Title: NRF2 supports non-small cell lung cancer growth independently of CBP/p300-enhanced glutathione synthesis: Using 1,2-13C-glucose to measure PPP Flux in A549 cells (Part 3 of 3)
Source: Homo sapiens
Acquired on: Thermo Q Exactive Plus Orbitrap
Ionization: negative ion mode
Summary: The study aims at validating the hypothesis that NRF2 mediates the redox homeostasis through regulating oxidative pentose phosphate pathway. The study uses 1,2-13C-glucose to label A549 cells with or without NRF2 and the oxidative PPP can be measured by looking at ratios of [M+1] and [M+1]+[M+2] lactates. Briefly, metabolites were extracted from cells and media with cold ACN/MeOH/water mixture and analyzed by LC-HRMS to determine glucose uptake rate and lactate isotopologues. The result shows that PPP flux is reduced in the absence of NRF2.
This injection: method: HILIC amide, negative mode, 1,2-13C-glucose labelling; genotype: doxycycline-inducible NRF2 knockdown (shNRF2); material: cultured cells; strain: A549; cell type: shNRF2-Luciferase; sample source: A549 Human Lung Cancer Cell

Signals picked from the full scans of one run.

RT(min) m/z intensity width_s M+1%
4.69 595.825 1.0e6 1 -
4.69 641.810 8.7e5 1 -
4.69 338.892 8.3e5 2 -
4.69 148.982 7.8e5 2 -
4.69 606.816 7.5e5 2 -
4.69 436.868 5.8e5 2 -
4.69 581.830 5.6e5 1 -
4.69 543.832 5.0e5 2 -
4.69 300.866 4.0e5 2 -
4.69 418.891 5.1e6 2 -
4.69 296.895 3.0e6 2 -
4.69 538.850 2.3e6 2 -
4.69 516.867 1.9e6 1 -
4.69 630.818 1.5e6 1 -
4.69 316.910 1.2e6 2 -
4.69 636.827 8.6e5 1 -
4.69 319.913 5.6e5 2 -
4.69 644.813 4.6e5 1 -
4.69 175.035 4.1e5 3 -
4.69 417.890 3.9e5 2 -
4.70 396.908 1.3e6 2 -
4.70 80.962 1.1e6 3 -
4.70 97.973 8.1e5 6 -
4.70 510.859 7.9e5 2 -
4.70 297.931 7.3e5 1 -
4.70 199.953 5.1e5 2 -
4.70 181.942 4.3e5 2 -
4.70 141.072 3.1e5 1 -
4.71 158.924 5.1e6 3 -
4.71 436.828 1.7e6 2 -
4.71 95.980 7.3e5 2 -
4.71 534.805 5.9e5 2 -
4.71 294.928 5.1e5 3 -
4.71 164.071 3.0e5 7 -
4.72 512.823 1.7e6 2 -
4.72 316.869 1.0e6 2 -
4.72 258.038 7.1e5 2 -
4.72 330.879 4.2e5 2 -
4.72 321.087 9.1e5 3 -
4.72 337.906 5.2e5 3 -
4.72 232.902 4.9e5 3 -
4.72 150.979 3.5e5 3 -
4.72 276.886 3.1e5 2 -
4.73 334.880 4.2e6 2 -
4.73 278.950 3.6e6 3 -
4.73 563.124 2.0e6 2 38
4.73 376.927 4.0e5 2 -
4.73 356.862 3.7e5 2 -
4.73 306.077 1.1e6 7 -
4.73 345.142 3.4e5 2 -
4.73 474.813 3.1e5 2 -
4.73 131.045 3.1e5 7 -
4.74 234.028 1.0e6 3 -
4.74 427.007 6.6e5 2 34
4.74 394.846 3.3e5 2 -
4.74 254.913 4.5e6 3 -
4.74 114.055 2.4e6 23 9
4.74 236.902 1.8e6 3 -
4.74 189.040 1.2e6 3 -
4.74 318.047 1.1e6 2 19
4.74 91.030 9.3e5 4 -
4.74 314.880 6.1e5 2 -
4.74 232.022 4.4e5 2 -
4.74 285.041 3.3e5 3 -
4.74 197.894 2.5e6 6 -
4.74 209.009 2.3e6 2 9
4.74 194.900 1.3e6 6 -
4.74 165.018 1.1e6 2 -
4.74 236.957 1.0e6 4 -
4.74 140.986 9.8e5 6 -
4.74 198.893 7.8e5 2 -
4.74 163.024 7.4e5 6 -
4.74 114.935 6.2e5 2 -
4.74 249.977 5.0e5 22 -
4.74 276.895 3.4e5 3 -
4.74 327.992 3.1e5 2 -
4.75 61.017 4.6e6 1 -
4.75 178.884 2.7e6 6 -
4.75 332.006 4.9e5 3 -
4.75 179.884 3.3e5 6 -
4.75 234.913 3.2e5 5 -
4.75 141.010 3.0e5 3 -
4.75 138.979 2.0e6 5 -
4.75 268.974 1.3e6 5 -
4.75 230.015 7.7e5 3 -
4.75 238.964 5.6e5 4 -
4.75 67.676 3.8e5 3 -
4.76 402.995 3.3e6 2 -
4.76 266.968 2.1e6 5 7
4.76 377.114 2.1e6 3 25
4.76 379.121 2.1e6 3 20
4.76 403.998 1.9e6 2 -
4.76 406.005 1.2e6 1 -
4.76 405.002 1.1e6 2 -
4.76 429.058 7.1e5 2 29
4.76 407.009 5.9e5 2 -
4.76 359.006 5.2e5 3 -
4.76 198.898 3.6e5 6 -
4.76 326.980 3.1e5 2 -
4.76 475.091 3.0e5 2 -
4.76 261.029 3.0e6 3 6
4.76 116.071 2.2e6 8 -
4.76 630.063 1.2e6 2 -
4.76 259.022 1.1e6 3 -
4.76 633.073 6.5e5 2 62
4.76 628.057 4.2e5 3 -
4.76 68.011 3.4e5 1 -
4.76 67.454 3.4e5 1 -
4.77 302.534 1.7e6 2 -
4.77 305.544 1.4e6 2 46
4.77 134.036 7.2e5 3 -
4.77 175.946 6.5e5 5 -
4.77 243.098 5.4e5 2 -
4.77 275.045 4.5e5 3 -
4.77 114.935 4.4e5 2 -
4.77 303.537 3.7e6 2 -
4.77 132.029 3.4e6 3 -
4.77 304.039 2.7e6 2 -
4.77 305.042 1.7e6 3 -
4.77 67.566 1.5e6 2 -
4.77 303.035 1.3e6 2 -
4.77 67.677 1.1e6 2 -
4.77 67.789 1.0e6 2 -
4.77 631.067 8.7e5 2 -
4.77 91.030 8.0e5 3 -
4.77 632.070 7.1e5 2 -
4.77 67.900 6.8e5 2 -
4.77 67.343 6.0e5 2 -
4.77 67.565 3.8e5 3 -
4.77 629.060 3.7e5 2 -
4.78 304.540 2.5e6 2 -
4.78 198.983 1.6e6 4 -
4.78 135.020 8.2e5 2 -
4.78 131.034 3.8e5 6 -
4.78 276.048 3.4e5 2 -
4.78 764.092 3.0e5 2 -
4.78 263.045 7.1e5 2 -
4.78 115.002 5.1e5 3 -
4.78 142.016 4.3e5 3 -
4.78 762.086 3.4e5 2 -
4.78 144.904 3.2e5 3 -
4.79 662.102 2.1e6 2 -
4.79 663.106 1.5e6 3 -
4.79 543.064 1.2e6 2 -
4.79 666.116 1.1e6 2 59
4.79 760.079 4.9e5 2 -
4.79 196.994 4.3e5 8 -
4.79 302.056 3.8e6 2 12
4.79 540.054 2.7e6 2 -
4.79 300.049 2.2e6 2 21
4.79 541.057 1.9e6 2 -
4.79 542.061 1.5e6 3 -
4.79 665.112 1.4e6 2 -
4.79 544.067 1.4e6 2 47
4.79 664.109 1.4e6 2 -
4.79 304.062 1.1e6 2 14
4.79 261.038 7.9e5 3 -
4.79 171.040 5.6e5 3 -
4.79 761.083 4.0e5 2 -
4.79 117.928 3.9e5 8 -
4.79 340.995 3.5e5 3 -
4.79 225.004 3.3e5 5 -
4.79 167.046 3.0e5 3 -
4.79 197.057 2.3e6 4 6
4.79 135.029 2.1e6 5 6
4.79 134.046 1.7e6 16 -
4.79 195.050 1.4e6 4 16
4.79 353.030 1.1e6 3 19
4.79 400.033 9.8e5 2 16
4.79 398.026 6.8e5 2 -
4.79 402.039 3.0e5 2 -
4.80 165.040 9.6e5 5 -
4.80 263.027 5.9e5 2 -
4.80 270.923 5.3e5 4 -
4.80 120.021 5.1e5 5 -
4.80 357.104 4.3e5 4 -
4.80 199.001 4.3e5 2 -
4.80 399.974 4.2e5 2 -
4.80 401.981 4.1e5 2 -
4.80 161.045 3.9e5 5 -
4.80 136.023 3.6e5 2 -
4.80 317.099 2.3e6 2 16
4.80 149.008 1.5e6 3 -
4.80 193.026 1.1e6 6 -
4.80 268.916 8.1e5 4 -
4.80 193.035 7.9e5 5 -
4.80 352.046 6.6e5 2 -
4.80 274.872 6.1e5 5 -
4.80 181.044 5.2e5 8 -
4.80 147.029 4.7e5 3 -
4.80 233.078 4.6e5 4 -
4.80 145.013 4.3e5 3 -
4.80 415.076 4.1e5 2 -
4.80 274.130 4.0e5 6 -
4.80 203.014 3.5e5 4 -
4.81 61.987 2.5e6 8 -
4.81 134.016 2.3e6 2 -
4.81 194.905 1.2e6 6 -
4.81 337.035 1.2e6 4 19
4.81 388.066 7.5e5 1 -
